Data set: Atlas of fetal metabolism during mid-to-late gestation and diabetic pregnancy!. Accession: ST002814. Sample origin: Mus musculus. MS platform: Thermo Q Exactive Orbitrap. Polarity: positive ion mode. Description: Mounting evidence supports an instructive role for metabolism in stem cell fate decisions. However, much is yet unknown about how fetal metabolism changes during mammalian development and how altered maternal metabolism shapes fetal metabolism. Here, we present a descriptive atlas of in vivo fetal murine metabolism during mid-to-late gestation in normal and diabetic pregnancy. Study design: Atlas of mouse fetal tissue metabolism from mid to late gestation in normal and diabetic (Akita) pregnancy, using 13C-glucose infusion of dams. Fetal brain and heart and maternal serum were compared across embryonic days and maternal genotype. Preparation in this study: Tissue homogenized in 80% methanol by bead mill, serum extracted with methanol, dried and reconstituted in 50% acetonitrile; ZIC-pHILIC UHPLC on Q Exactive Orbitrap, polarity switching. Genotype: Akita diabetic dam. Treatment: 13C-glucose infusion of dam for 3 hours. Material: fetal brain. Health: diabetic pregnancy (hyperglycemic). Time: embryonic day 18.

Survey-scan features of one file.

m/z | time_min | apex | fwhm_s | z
643.9419 | 11.64 | 6.2e3 | 17 | -
354.2833 | 11.64 | 5.8e3 | 34 | -
523.9959 | 11.70 | 1.4e5 | 27 | 1
372.2147 | 11.70 | 1.3e5 | 24 | 1
988.5263 | 11.70 | 6.9e4 | 17 | 1
183.1098 | 11.70 | 6.1e4 | 24 | -
161.1052 | 11.70 | 4.0e4 | 27 | -
144.1015 | 11.70 | 3.7e4 | 34 | -
563.9753 | 11.70 | 3.6e4 | 27 | -
988.8198 | 11.70 | 3.5e4 | 31 | -
933.6083 | 11.70 | 3.3e4 | 27 | -
161.1224 | 11.70 | 3.1e4 | 21 | -
161.0728 | 11.70 | 3.0e4 | 31 | -
933.8867 | 11.70 | 2.8e4 | 68 | -
205.0919 | 11.70 | 2.8e4 | 24 | -
162.1251 | 11.70 | 2.8e4 | 27 | -
545.9781 | 11.70 | 2.2e4 | 27 | -
586.9919 | 11.70 | 2.2e4 | 27 | -
884.7371 | 11.70 | 2.1e4 | 74 | -
988.3503 | 11.70 | 2.0e4 | 65 | -
581.0020 | 11.70 | 1.8e4 | 24 | -
990.8751 | 11.70 | 1.6e4 | 28 | -
884.5819 | 11.70 | 1.5e4 | 28 | -
545.9621 | 11.70 | 1.1e4 | 21 | -
164.1276 | 11.70 | 9.1e3 | 35 | -
223.0896 | 11.70 | 8.8e3 | 14 | -
205.1177 | 11.70 | 8.4e3 | 59 | -
218.1492 | 11.70 | 7.5e3 | 21 | -
161.1159 | 11.70 | 6.6e3 | 21 | -
212.0904 | 11.76 | 1.4e5 | 42 | -
933.8303 | 11.76 | 3.4e4 | 31 | -
933.6636 | 11.76 | 2.8e4 | 34 | 1
933.9440 | 11.76 | 2.7e4 | 34 | -
933.7210 | 11.76 | 2.7e4 | 34 | -
988.8791 | 11.76 | 2.7e4 | 28 | -
217.9493 | 11.76 | 1.8e4 | 86 | -
275.0898 | 11.76 | 1.5e4 | 83 | -
585.9576 | 11.76 | 1.5e4 | 31 | -
243.1570 | 11.76 | 1.2e4 | 24 | -
173.1280 | 11.76 | 1.1e4 | 120 | -
561.9427 | 11.76 | 1.0e4 | 27 | -
157.0280 | 11.76 | 1.0e4 | 100 | -
989.0625 | 11.76 | 9.4e3 | 31 | -
281.0862 | 11.76 | 8.5e3 | 17 | -
384.2193 | 11.76 | 7.7e3 | 17 | -
140.0208 | 11.76 | 7.6e3 | 38 | -
330.2010 | 11.76 | 6.9e3 | 42 | -
118.0511 | 11.76 | 6.4e3 | 65 | -
177.0541 | 11.76 | 6.3e3 | 72 | -
375.9363 | 11.76 | 5.7e3 | 48 | -
188.1387 | 11.82 | 1.7e4 | 24 | -
933.4973 | 11.82 | 1.2e4 | 27 | -
162.1119 | 11.82 | 1.2e4 | 120 | -
254.1602 | 11.82 | 1.0e4 | 31 | -
297.9593 | 11.82 | 1.0e4 | 72 | -
990.6430 | 11.82 | 8.3e3 | 31 | -
164.9295 | 11.88 | 3.5e4 | 83 | -
212.1239 | 11.88 | 3.0e4 | 31 | -
989.7627 | 11.88 | 1.5e4 | 38 | 1
986.1762 | 11.88 | 1.1e4 | 28 | -
158.9216 | 11.88 | 9.6e3 | 83 | -
273.9589 | 11.88 | 7.7e3 | 59 | -
96.9574 | 11.88 | 7.7e3 | 69 | -
146.1171 | 11.88 | 5.9e3 | 31 | -
396.9143 | 11.88 | 5.7e3 | 38 | -
137.9834 | 11.93 | 3.1e4 | 83 | -
120.9721 | 11.93 | 2.5e4 | 72 | -
220.9243 | 11.93 | 2.1e4 | 90 | -
203.9551 | 11.93 | 1.7e4 | 69 | -
160.1076 | 11.93 | 1.4e4 | 34 | -
274.0559 | 11.93 | 1.3e4 | 76 | -
319.1597 | 11.93 | 1.1e4 | 28 | -
487.2112 | 11.93 | 8.8e3 | 20 | -
185.9898 | 11.93 | 6.7e3 | 24 | -
201.1590 | 11.93 | 6.2e3 | 27 | -
186.9435 | 11.99 | 2.5e4 | 66 | -
256.0580 | 11.99 | 2.0e4 | 86 | -
218.9834 | 11.99 | 1.8e4 | 199 | -
163.0322 | 11.99 | 1.5e4 | 79 | -
201.9721 | 11.99 | 1.3e4 | 83 | -
291.0674 | 11.99 | 1.2e4 | 72 | -
222.9200 | 11.99 | 9.4e3 | 55 | -
180.9034 | 11.99 | 8.7e3 | 62 | -
219.9823 | 11.99 | 8.4e3 | 52 | -
166.9744 | 11.99 | 7.2e3 | 21 | -
184.8885 | 11.99 | 6.3e3 | 20 | -
244.0324 | 11.99 | 6.2e3 | 24 | -
187.1071 | 11.99 | 5.5e3 | 24 | -
391.9590 | 11.99 | 5.4e3 | 17 | -
325.1591 | 12.04 | 6.8e4 | 27 | 1
261.1199 | 12.04 | 3.6e4 | 93 | -
122.0061 | 12.04 | 3.0e4 | 83 | -
144.9270 | 12.04 | 2.6e4 | 79 | -
162.9285 | 12.04 | 1.9e4 | 76 | -
202.9210 | 12.04 | 1.9e4 | 69 | -
347.1407 | 12.04 | 1.5e4 | 24 | -
203.1497 | 12.04 | 1.1e4 | 24 | -
162.9064 | 12.04 | 1.1e4 | 35 | -
405.1977 | 12.04 | 1.1e4 | 83 | -
346.9804 | 12.04 | 8.6e3 | 17 | -
239.9314 | 12.04 | 8.4e3 | 69 | -
260.0096 | 12.04 | 7.8e3 | 86 | -
197.0080 | 12.04 | 7.6e3 | 52 | -
136.9494 | 12.04 | 7.2e3 | 52 | -
170.1282 | 12.04 | 6.1e3 | 14 | -
280.9826 | 12.04 | 6.0e3 | 13 | -
198.0067 | 12.04 | 5.2e3 | 14 | -
193.0942 | 12.10 | 6.5e4 | 45 | -
128.9532 | 12.10 | 5.5e4 | 79 | -
209.0682 | 12.10 | 3.3e4 | 38 | -
168.9455 | 12.10 | 1.8e4 | 66 | -
203.0520 | 12.10 | 1.4e4 | 83 | -
277.0937 | 12.10 | 1.0e4 | 86 | -
202.0679 | 12.10 | 9.6e3 | 24 | -
212.0326 | 12.10 | 9.4e3 | 76 | -
290.0333 | 12.10 | 8.9e3 | 69 | -
198.1229 | 12.10 | 8.1e3 | 31 | -
351.9359 | 12.10 | 7.9e3 | 28 | -
242.9062 | 12.10 | 6.4e3 | 20 | -
178.9856 | 12.10 | 6.1e3 | 35 | -
274.9928 | 12.10 | 5.8e3 | 24 | -
400.8856 | 12.10 | 5.6e3 | 18 | -
198.0004 | 12.16 | 9.2e3 | 66 | -
177.1480 | 12.16 | 6.6e3 | 52 | -
197.0162 | 12.22 | 1.6e4 | 72 | -
209.0741 | 12.27 | 5.0e4 | 17 | -
84.0808 | 12.27 | 4.6e4 | 14 | -
231.0682 | 12.27 | 3.6e4 | 14 | -
289.0522 | 12.27 | 2.5e4 | 14 | -
216.0657 | 12.27 | 1.1e4 | 103 | -
252.0477 | 12.27 | 8.4e3 | 41 | -
315.1987 | 12.33 | 9.2e4 | 13 | -
185.0679 | 12.33 | 6.1e4 | 13 | -
337.1806 | 12.33 | 5.9e4 | 13 | -
251.1339 | 12.33 | 5.5e4 | 20 | 1
315.1862 | 12.33 | 5.0e4 | 13 | -
146.1647 | 12.33 | 4.8e4 | 588 | -
267.1116 | 12.33 | 4.6e4 | 17 | -
210.1079 | 12.33 | 3.8e4 | 16 | -
317.2169 | 12.33 | 3.5e4 | 16 | -
933.7743 | 12.33 | 3.2e4 | 40 | -
226.0853 | 12.33 | 3.0e4 | 23 | -
266.0776 | 12.33 | 2.8e4 | 14 | -
363.0447 | 12.33 | 2.7e4 | 13 | -
423.1810 | 12.33 | 2.3e4 | 43 | -
331.1634 | 12.33 | 2.2e4 | 13 | -
934.2205 | 12.33 | 1.4e4 | 31 | -
147.1171 | 12.39 | 1.5e5 | 30 | -
212.1040 | 12.39 | 9.2e4 | 43 | -
147.1246 | 12.39 | 9.0e4 | 27 | -
147.1026 | 12.39 | 6.9e4 | 27 | -
512.1448 | 12.39 | 5.7e4 | 17 | -
147.0988 | 12.39 | 5.4e4 | 27 | -
212.1141 | 12.39 | 4.9e4 | 46 | -
988.5858 | 12.39 | 4.2e4 | 44 | -
204.1336 | 12.39 | 3.7e4 | 23 | -
212.0776 | 12.39 | 3.4e4 | 43 | -
340.1882 | 12.39 | 3.3e4 | 30 | -
212.0716 | 12.39 | 3.2e4 | 47 | -
709.7872 | 12.39 | 3.2e4 | 30 | -
934.0531 | 12.39 | 2.6e4 | 30 | -
207.0913 | 12.39 | 1.8e4 | 37 | -
621.8176 | 12.39 | 1.6e4 | 46 | -
225.0892 | 12.39 | 1.6e4 | 33 | -
370.2321 | 12.39 | 9.0e3 | 37 | -
490.1633 | 12.44 | 1.6e5 | 30 | 1
84.0811 | 12.44 | 1.2e5 | 26 | -
129.1019 | 12.44 | 8.8e4 | 27 | -
621.4417 | 12.44 | 4.1e4 | 60 | -
212.0746 | 12.44 | 3.4e4 | 54 | -
988.4685 | 12.44 | 3.0e4 | 78 | -
617.9452 | 12.44 | 2.4e4 | 43 | -
112.0756 | 12.44 | 2.2e4 | 27 | -
260.1706 | 12.44 | 2.0e4 | 20 | -
636.2546 | 12.44 | 1.9e4 | 23 | -
171.1370 | 12.44 | 1.8e4 | 60 | -
215.1019 | 12.44 | 1.5e4 | 57 | -
186.1231 | 12.44 | 1.3e4 | 70 | -
117.0658 | 12.44 | 1.3e4 | 362 | -
191.1019 | 12.49 | 2.1e5 | 27 | -
147.0637 | 12.49 | 2.0e5 | 23 | 1
147.1183 | 12.49 | 1.9e5 | 30 | -
212.1271 | 12.49 | 1.7e5 | 37 | 1
322.0599 | 12.49 | 9.4e4 | 17 | -
147.0889 | 12.49 | 8.8e4 | 13 | -
147.1364 | 12.49 | 7.2e4 | 27 | -
147.1201 | 12.49 | 6.9e4 | 30 | -
679.2669 | 12.49 | 6.5e4 | 20 | 1
322.0186 | 12.49 | 5.3e4 | 13 | -
811.2236 | 12.49 | 5.1e4 | 23 | 1
710.0743 | 12.49 | 4.3e4 | 33 | -
147.1219 | 12.49 | 4.1e4 | 27 | -
326.0885 | 12.49 | 3.1e4 | 17 | -
546.1571 | 12.49 | 3.1e4 | 17 | -
621.1911 | 12.49 | 3.1e4 | 67 | 2
385.2428 | 12.49 | 3.0e4 | 26 | -
468.2880 | 12.49 | 2.9e4 | 13 | -
322.0444 | 12.49 | 2.5e4 | 17 | -
709.6444 | 12.49 | 2.3e4 | 16 | -
130.1019 | 12.49 | 2.2e4 | 20 | -
